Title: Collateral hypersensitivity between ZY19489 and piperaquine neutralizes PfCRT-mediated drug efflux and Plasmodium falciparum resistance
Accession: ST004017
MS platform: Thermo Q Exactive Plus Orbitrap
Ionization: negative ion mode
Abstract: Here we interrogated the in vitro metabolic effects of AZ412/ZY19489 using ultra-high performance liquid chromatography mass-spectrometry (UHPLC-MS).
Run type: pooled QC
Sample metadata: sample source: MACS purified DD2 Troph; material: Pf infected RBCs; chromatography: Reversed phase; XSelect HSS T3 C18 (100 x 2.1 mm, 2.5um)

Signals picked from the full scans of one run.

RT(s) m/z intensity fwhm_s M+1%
519 150.056 7.7e4 84 -
519 161.026 7.7e4 6 -
521 328.059 2.3e5 7 9
522 121.030 6.5e5 103 -
522 159.066 1.3e5 95 -
523 197.022 1.2e5 76 -
529 119.035 1.6e5 4 -
532 119.035 1.5e5 11 -
533 151.020 1.4e5 72 -
533 155.002 1.2e5 100 -
533 127.001 3.0e5 86 -
537 223.020 1.4e5 75 -
539 306.193 8.1e4 275 -
539 134.047 7.5e4 34 -
544 196.026 1.2e5 75 -
544 119.035 1.5e5 8 -
544 161.026 7.2e4 35 -
548 112.986 6.8e4 86 -
549 184.002 1.6e5 21 -
550 219.087 2.7e5 91 -
550 204.124 6.6e4 27 -
552 104.021 8.3e4 55 -
552 195.027 6.6e4 53 -
561 124.984 3.9e5 7 -
561 243.899 1.5e5 8 -
561 327.197 1.2e5 8 -
563 143.991 2.6e5 9 -
568 100.040 2.3e5 68 -
568 88.048 1.5e5 96 -
568 140.108 1.1e5 137 -
568 177.021 1.1e5 14 -
568 155.011 9.8e4 12 -
568 260.187 7.3e4 373 -
570 85.029 1.2e5 55 -
570 217.003 4.1e5 101 -
570 280.177 1.0e5 110 -
570 143.108 7.6e4 210 -
570 133.031 7.2e4 7 -
570 115.021 6.8e4 7 -
576 322.045 2.3e5 13 10
590 259.023 8.5e4 19 -
597 322.188 7.4e4 202 -
598 218.140 5.3e5 3 -
598 157.087 4.7e5 6 -
598 226.145 4.6e5 3 -
598 662.604 3.5e5 7 9
598 993.658 1.4e5 6 69
598 744.107 1.1e5 11 26
599 540.054 3.2e5 8 15
599 694.129 1.9e5 7 23
600 308.208 1.2e5 139 16
605 157.087 5.0e5 12 -
607 218.140 5.6e5 10 -
608 226.145 5.0e5 15 -
608 217.003 4.2e5 23 -
609 214.182 5.6e5 25 -
609 175.042 2.8e5 31 -
613 214.182 6.0e5 3 -
613 218.140 5.4e5 5 -
613 217.003 4.3e5 5 -
614 168.991 1.0e5 17 -
618 214.182 6.4e5 5 -
618 218.140 5.2e5 5 -
620 175.042 2.7e5 9 -
627 157.087 5.2e5 19 -
627 217.003 4.6e5 15 -
632 218.140 5.3e5 13 -
632 175.042 2.9e5 4 -
632 145.051 1.4e5 7 7
637 175.042 3.2e5 75 -
642 226.145 5.6e5 235 -
642 160.936 1.2e5 162 -
648 157.087 5.8e5 17 -
657 133.051 7.5e4 44 -
668 157.087 5.7e5 20 -
668 218.104 8.4e4 47 -
677 218.104 8.8e4 7 -
677 147.066 1.3e5 7 -
678 157.087 5.7e5 18 -
684 218.104 9.8e4 7 -
685 218.140 6.5e5 55 -
689 369.022 1.7e5 7 13
693 116.035 2.2e5 22 -
696 173.082 4.5e5 15 -
701 157.087 6.4e5 40 -
701 173.082 5.6e5 5 -
701 205.072 6.5e4 45 -
703 171.067 3.9e5 11 10
705 195.033 2.5e5 7 7
708 172.098 5.6e5 34 -
710 172.901 1.1e5 6 -
710 174.899 1.0e5 6 -
711 339.040 2.4e5 7 8
712 152.019 3.1e5 135 -
712 177.077 2.9e5 66 8
712 205.072 7.9e4 9 -
714 172.098 6.6e5 10 -
714 155.011 1.0e5 51 -
714 205.072 8.5e4 4 -
714 154.015 7.8e4 49 -
718 153.016 4.4e5 130 -
718 261.038 5.2e5 6 7
720 173.082 5.7e5 18 -
722 259.023 1.1e5 13 -
724 248.033 1.6e5 5 -
729 116.035 3.0e5 28 -
729 218.104 2.1e5 13 10
729 217.089 7.6e4 24 -
729 262.130 7.2e4 33 -
730 122.025 7.1e4 7 -
732 157.087 6.4e5 10 -
732 219.088 5.2e5 69 12
732 209.059 1.1e5 38 -
735 210.150 2.7e5 17 14
735 483.185 1.9e5 7 20
737 199.023 9.8e4 6 -
738 344.281 1.0e5 8 21
739 223.020 1.3e5 196 -
741 232.119 5.4e5 172 11
741 205.072 1.0e5 31 -
742 202.988 2.4e5 27 7
742 299.007 1.4e5 21 10
743 155.035 2.1e5 6 8
743 111.045 7.9e4 6 -
746 151.040 6.8e4 7 -
746 488.237 6.8e4 7 20
748 245.035 1.6e5 43 -
750 205.072 9.0e4 38 -
754 214.182 6.6e5 6 -
755 394.124 6.6e4 7 -
759 214.182 6.4e5 5 -
760 183.028 9.9e4 26 -
760 179.015 7.7e4 18 -
760 246.171 2.1e5 250 -
760 207.049 1.1e5 24 -
761 332.147 5.4e5 7 15
763 142.051 1.1e5 20 -
763 152.072 7.2e4 9 -
767 200.166 1.5e5 52 12
769 115.004 1.5e5 11 -
771 245.114 1.3e5 6 -
771 179.015 6.9e4 17 -
773 173.101 1.0e5 84 -
773 147.047 7.4e4 65 -
774 169.048 4.7e5 52 7
774 168.067 3.6e5 81 9
775 247.057 2.2e5 6 9
777 161.082 1.6e5 10 8
779 275.089 5.2e5 6 11
779 150.024 1.5e5 61 -
779 238.038 1.0e5 60 -
780 151.020 2.0e5 60 -
780 194.031 1.7e5 61 8
780 131.014 7.9e4 61 -
780 244.192 7.3e4 32 -
781 159.030 2.5e5 10 7
783 182.046 1.3e5 6 -
784 220.027 1.7e5 59 -
784 219.028 9.7e4 59 -
784 131.035 2.7e5 11 7
784 195.027 1.7e5 61 -
784 218.031 1.2e5 60 -
784 151.023 1.0e5 141 -
784 246.135 9.3e4 130 -
784 239.034 8.6e4 60 -
784 133.009 7.9e4 134 -
784 193.034 7.0e4 56 -
784 195.030 6.5e4 63 -
785 197.023 1.9e5 61 -
785 179.015 7.9e4 22 -
786 262.038 9.1e4 51 -
787 261.073 3.0e5 7 11
787 196.026 1.8e5 61 -
787 269.039 8.5e4 6 -
788 229.047 1.2e5 6 -
789 218.103 8.3e4 4 -
790 221.023 1.3e5 60 -
791 219.031 9.3e4 58 -
791 257.039 1.2e5 6 -
791 187.061 8.9e4 12 -
791 351.080 8.3e4 4 -
791 373.062 7.6e4 4 -
791 205.072 7.4e4 27 -
792 346.126 2.7e5 6 15
794 189.077 1.3e5 15 -
794 218.104 8.4e4 4 -
797 363.035 6.5e5 6 10
797 234.135 9.7e4 98 -
797 385.017 7.0e4 6 -
798 157.087 6.7e5 62 -
798 147.066 9.9e4 20 -
798 218.104 9.0e4 7 -
799 247.025 5.3e5 3 -
800 202.109 1.2e5 22 -
800 258.208 1.1e5 25 -
801 158.014 1.4e5 9 -
802 159.011 5.9e5 4 4
802 275.022 4.0e5 4 8
802 203.018 3.2e5 9 -
802 245.032 1.9e5 8 6
802 290.035 1.8e5 7 -
802 291.032 1.6e5 7 -
802 202.021 1.6e5 9 -
802 223.024 1.4e5 7 -
802 181.013 1.2e5 6 -
802 215.018 9.4e4 6 17
802 160.010 8.4e4 7 -
803 274.026 9.1e4 4 -
803 222.028 7.5e4 6 -
803 411.128 6.9e4 6 -
804 289.039 7.2e4 7 -
804 303.229 7.1e4 20 -
806 129.019 1.1e5 6 -
806 261.040 2.9e5 6 5
806 260.044 2.1e5 6 -
806 173.026 1.4e5 6 -
807 917.222 2.5e5 5 72
807 634.131 1.1e5 9 -
807 306.067 1.3e5 6 23
808 218.065 1.7e5 10 10
808 306.077 7.6e4 7 -
809 633.127 6.0e5 9 -
809 145.051 5.1e5 7 7
809 112.041 2.5e5 10 7
809 228.197 3.4e5 27 14
811 117.056 3.2e5 22 6
811 217.069 8.3e4 9 -
812 554.124 4.4e5 6 19
813 131.035 3.6e5 8 6
814 338.067 3.5e5 6 10
814 174.041 8.5e4 5 -
814 172.098 6.1e5 40 -
814 145.087 6.0e5 42 -
814 171.066 2.2e5 11 8
814 218.103 8.3e4 11 -
815 179.015 7.0e4 3 -
816 275.089 2.3e5 6 13
816 354.062 1.9e5 6 11
816 417.200 7.2e4 6 -
817 154.088 3.1e5 26 8
817 259.130 2.2e5 6 11
818 231.062 1.7e5 6 -
818 245.078 8.2e4 6 -
818 188.057 2.6e5 5 9
818 179.015 7.7e4 3 -
819 240.124 6.5e4 30 -
820 188.093 1.1e5 11 -
822 112.986 2.8e5 11 -
822 242.213 9.2e4 19 -
823 245.035 6.6e4 29 -
824 364.083 8.6e4 6 -
825 161.046 4.5e5 9 7
825 376.137 1.7e5 6 11
826 261.020 2.2e5 5 -
826 166.996 2.1e5 6 -
826 260.024 1.5e5 4 -
826 259.025 1.0e5 6 -
826 313.018 7.9e4 4 -
826 197.082 8.6e4 9 -
826 258.029 7.8e4 6 -
826 211.023 7.2e4 5 -
827 190.055 6.9e4 6 -
828 153.056 8.4e4 26 -
829 217.089 8.6e4 12 -
829 305.103 8.1e4 9 -
829 254.104 7.7e4 7 -
829 219.085 7.3e4 12 -
830 219.124 7.6e4 43 -
831 232.156 4.1e5 25 -
831 230.176 3.6e5 403 -
831 130.051 3.1e5 10 6
831 202.988 1.2e5 30 -
833 222.114 6.7e4 9 -
834 220.027 1.8e5 14 -
834 196.026 1.7e5 16 -
834 221.023 1.5e5 14 12
834 262.038 1.3e5 14 -
835 194.030 1.5e5 15 -
835 219.028 1.3e5 15 14
835 238.038 1.1e5 14 -
835 239.034 9.0e4 13 -
835 263.035 8.5e4 14 -
835 131.014 8.0e4 31 -
835 175.061 7.3e4 14 -
835 155.011 6.8e4 35 -
836 604.071 4.7e5 6 20
836 587.031 1.9e5 6 17
836 151.020 1.8e5 29 -
836 219.031 1.0e5 14 -
836 195.027 1.5e5 14 -
837 402.011 2.9e5 6 12
837 197.023 1.7e5 33 -
837 150.024 1.4e5 30 -
838 275.018 6.4e5 7 8
838 218.031 1.7e5 14 -
838 628.057 1.2e5 5 20
839 156.946 5.9e5 6 -
840 242.176 1.0e5 17 -
840 217.035 8.6e4 14 -
840 382.101 2.3e5 5 16
840 265.083 1.4e5 5 -
840 179.015 9.1e4 9 -
840 273.002 6.7e4 5 -
840 178.018 6.6e4 9 -
841 153.016 4.5e5 15 -
841 152.019 3.4e5 15 -
841 357.156 1.2e5 7 19
841 151.023 9.4e4 34 -
841 133.009 8.1e4 15 -
841 160.936 7.8e4 15 -
841 147.030 6.2e5 5 4
841 196.939 5.9e5 69 -
841 184.985 5.6e5 3 -
841 297.135 1.9e5 5 20
841 256.960 1.6e5 6 -
841 782.040 1.3e5 5 22
841 186.077 1.1e5 6 -
841 450.982 6.5e4 4 -
842 115.004 1.3e5 5 -
842 246.956 1.2e5 3 -
842 130.944 1.0e5 10 -
842 417.163 8.8e4 6 -
842 159.030 8.6e4 6 -
842 273.073 8.2e4 3 -
842 199.007 7.1e4 8 -
842 177.040 2.1e5 5 -
842 189.041 1.5e5 6 -
842 248.951 6.9e4 7 -
842 184.062 6.6e4 13 -
843 174.940 4.8e5 3 -
843 270.171 2.7e5 6 18
843 274.882 1.9e5 8 -
843 209.013 1.3e5 6 -
843 282.098 8.0e4 4 -
844 174.974 3.9e5 3 -
844 202.949 1.8e5 8 -
844 210.041 1.7e5 6 -
844 388.868 1.1e5 20 -
844 117.019 8.5e4 9 -
844 526.859 8.0e4 6 -
844 224.024 7.4e4 5 -
844 350.909 2.8e5 7 -
844 174.982 2.2e5 3 -
844 739.394 1.7e5 6 -
844 305.069 1.4e5 5 40
844 191.056 1.1e5 8 -
844 879.817 9.4e4 6 -
844 466.932 9.2e4 6 -
844 144.075 8.7e4 36 -
844 285.019 8.5e4 6 -
844 542.856 8.0e4 7 -
844 740.796 7.9e4 8 -
844 709.839 7.5e4 7 -
844 703.352 7.3e4 8 -
845 790.832 4.2e5 7 20
845 174.972 3.8e5 4 -
845 614.867 3.0e5 7 16
845 174.980 3.0e5 3 -
845 350.912 2.3e5 7 -
845 174.951 2.3e5 4 25
845 211.981 2.0e5 7 -
845 290.968 1.5e5 6 -
845 966.795 1.4e5 5 -
845 533.874 1.4e5 8 -
845 339.992 1.2e5 9 -
845 368.999 1.1e5 7 -
845 168.981 1.1e5 7 -
845 802.810 1.0e5 6 -
845 350.991 9.9e4 3 -
845 564.832 9.4e4 12 -
845 378.913 8.3e4 8 -
845 537.917 7.2e4 6 -
845 866.882 7.1e4 6 -
845 791.333 6.8e4 7 122
846 357.910 4.9e5 6 -
846 214.969 4.6e5 8 -
846 209.986 4.0e5 6 -
846 254.104 2.7e5 8 -
846 902.772 2.0e5 6 -
846 368.936 1.9e5 7 -
846 378.965 1.6e5 6 -
846 213.972 1.1e5 8 -
846 174.627 1.0e5 5 -
846 224.998 9.8e4 6 -
847 726.808 6.6e5 6 7
847 534.871 5.8e5 7 5
847 127.575 4.2e5 8 -
847 199.957 3.7e5 9 -
847 538.864 3.6e5 5 -
847 690.918 3.6e5 7 -
847 827.376 2.5e5 6 15
847 626.847 2.4e5 6 -
847 712.879 2.4e5 5 -
847 714.829 2.2e5 5 -
847 915.358 1.8e5 6 -
847 755.761 1.6e5 7 -
847 951.903 1.3e5 6 -
847 801.823 1.3e5 7 -
847 625.858 1.1e5 11 -
847 308.979 9.2e4 6 -
